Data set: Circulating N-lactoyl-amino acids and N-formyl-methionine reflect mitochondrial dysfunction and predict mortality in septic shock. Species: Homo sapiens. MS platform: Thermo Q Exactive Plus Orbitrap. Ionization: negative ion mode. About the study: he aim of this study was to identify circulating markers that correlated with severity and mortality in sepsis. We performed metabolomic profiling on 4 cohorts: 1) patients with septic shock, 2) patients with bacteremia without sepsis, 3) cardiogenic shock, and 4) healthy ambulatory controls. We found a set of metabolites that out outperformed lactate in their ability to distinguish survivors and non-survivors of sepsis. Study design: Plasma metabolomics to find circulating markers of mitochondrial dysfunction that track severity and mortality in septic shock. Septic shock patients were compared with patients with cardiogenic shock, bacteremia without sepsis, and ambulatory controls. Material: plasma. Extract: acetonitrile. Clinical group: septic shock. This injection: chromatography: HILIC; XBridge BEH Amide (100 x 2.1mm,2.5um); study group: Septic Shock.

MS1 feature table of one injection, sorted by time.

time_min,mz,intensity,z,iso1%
4.58,139.022,1.1e5,-,-
4.58,385.025,1.0e5,-,-
4.58,203.986,9.2e4,-,-
4.58,188.037,8.7e4,-,-
4.58,129.092,6.7e4,-,-
4.58,176.036,6.2e4,-,-
4.58,311.062,6.0e4,-,-
4.60,102.020,6.9e5,-,-
4.60,370.136,4.3e5,-,-
4.60,292.068,4.0e5,-,-
4.60,231.032,2.8e5,-,-
4.60,161.082,2.4e5,-,-
4.60,314.050,2.0e5,-,-
4.60,483.151,1.7e5,1,20
4.60,204.989,1.6e5,-,-
4.60,216.056,1.3e5,-,-
4.60,242.048,1.2e5,-,-
4.60,326.116,1.1e5,-,-
4.60,349.048,1.1e5,-,-
4.60,352.104,8.7e4,-,-
4.60,302.661,6.8e4,-,-
4.62,306.088,8.8e5,-,-
4.62,72.993,7.2e5,-,-
4.62,245.048,6.2e5,-,-
4.62,171.041,6.0e5,-,-
4.62,303.053,4.1e5,-,-
4.62,303.089,3.7e5,-,-
4.62,275.058,3.5e5,-,-
4.62,378.121,3.3e5,-,-
4.62,368.120,3.1e5,-,-
4.62,321.100,2.0e5,-,-
4.62,211.001,2.0e5,-,-
4.62,244.051,1.5e5,-,-
4.62,302.056,1.3e5,-,-
4.62,300.053,1.2e5,-,-
4.62,377.125,1.0e5,-,-
4.62,148.002,9.9e4,-,-
4.62,255.088,8.1e4,-,-
4.62,179.108,8.1e4,-,-
4.62,320.104,6.9e4,-,-
